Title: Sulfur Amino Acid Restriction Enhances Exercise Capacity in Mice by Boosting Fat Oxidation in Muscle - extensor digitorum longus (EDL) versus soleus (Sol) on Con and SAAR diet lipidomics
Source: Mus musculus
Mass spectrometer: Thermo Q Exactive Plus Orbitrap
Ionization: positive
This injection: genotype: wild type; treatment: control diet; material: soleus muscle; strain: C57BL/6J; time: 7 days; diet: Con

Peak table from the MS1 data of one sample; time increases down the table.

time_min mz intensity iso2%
19.96 849.555 4.4e5 -
19.96 606.617 2.4e5 -
19.96 593.941 1.8e5 -
19.96 313.273 1.6e5 -
19.98 857.757 5.8e5 -
19.98 974.871 2.4e5 -
19.98 548.342 1.8e5 -
19.98 859.762 1.6e5 -
19.98 473.376 1.6e5 -
19.98 768.679 1.5e5 -
20.00 916.810 4.9e5 -
20.00 873.951 4.3e5 -
20.00 988.853 3.9e5 -
20.00 895.714 2.6e5 -
20.00 562.357 1.8e5 -
20.00 534.326 1.5e5 -
20.00 478.301 1.4e5 -
20.00 446.310 1.4e5 -
20.03 263.236 2.0e5 -
20.03 815.779 1.7e5 -
20.03 578.389 1.7e5 -
20.03 480.395 1.5e5 -
20.03 929.755 1.5e5 -
20.05 858.760 4.5e5 -
20.05 994.879 1.8e5 -
20.05 763.702 1.7e5 -
20.05 446.274 6.4e4 -
20.07 974.815 5.0e5 -
20.07 899.933 4.6e5 -
20.10 941.826 6.2e5 -
20.10 790.871 5.5e5 -
20.10 883.773 3.5e5 -
20.10 921.728 3.3e5 -
20.10 902.664 3.2e5 -
20.10 781.758 1.6e5 -
20.10 533.403 1.6e5 -
20.10 754.766 1.6e5 -
20.10 344.227 1.4e5 -
20.12 956.825 4.8e5 -
20.12 979.844 2.3e5 -
20.12 832.919 1.3e5 -
20.12 846.935 1.2e5 -
20.14 642.342 1.4e5 -
20.14 344.315 1.1e5 -
20.14 522.363 1.0e5 -
20.17 996.895 2.4e5 -
20.17 691.978 1.6e5 -
20.17 809.741 1.5e5 -
20.17 460.290 1.3e5 -
20.17 304.299 1.2e5 -
20.19 829.725 5.3e5 -
20.19 866.816 1.8e5 -
20.19 488.321 1.7e5 -
20.19 939.844 1.1e5 -
20.21 834.600 5.5e5 -
20.21 976.830 5.3e5 -
20.21 931.770 3.2e5 -
20.21 893.754 2.0e5 -
20.21 424.362 1.6e5 -
20.21 647.457 1.5e5 -
20.21 634.452 1.4e5 -
20.24 504.316 1.3e5 -
20.24 739.746 1.3e5 -
20.24 450.305 1.2e5 -
20.24 832.774 1.2e5 -
20.26 922.842 4.6e5 -
20.26 849.993 3.3e5 -
20.26 892.812 2.5e5 -
20.26 938.816 1.8e5 -
20.26 795.725 1.4e5 -
20.26 689.981 9.4e4 -
20.28 985.877 4.7e5 -
20.28 964.851 3.1e5 -
20.28 714.618 3.0e5 -
20.28 871.714 2.1e5 -
20.28 833.758 1.9e5 -
20.28 719.619 1.4e5 -
20.28 688.983 1.3e5 -
20.28 974.836 1.2e5 -
20.28 538.881 1.2e5 -
20.28 665.574 1.0e5 -
20.31 875.968 3.8e5 -
20.31 540.446 1.1e5 -
20.33 948.857 6.1e5 -
20.33 942.829 3.8e5 -
20.33 918.826 3.1e5 -
20.33 990.868 2.4e5 -
20.33 851.571 2.1e5 -
20.33 536.342 1.3e5 -
20.33 476.284 1.2e5 -
20.33 546.326 1.1e5 -
20.35 877.628 4.8e5 -
20.35 932.825 4.3e5 -
20.35 859.774 2.6e5 40
20.35 897.730 2.5e5 -
20.35 690.019 1.7e5 -
20.35 987.876 1.6e5 -
20.35 339.288 1.2e5 -
20.35 779.591 1.2e5 -
20.38 977.834 3.1e5 -
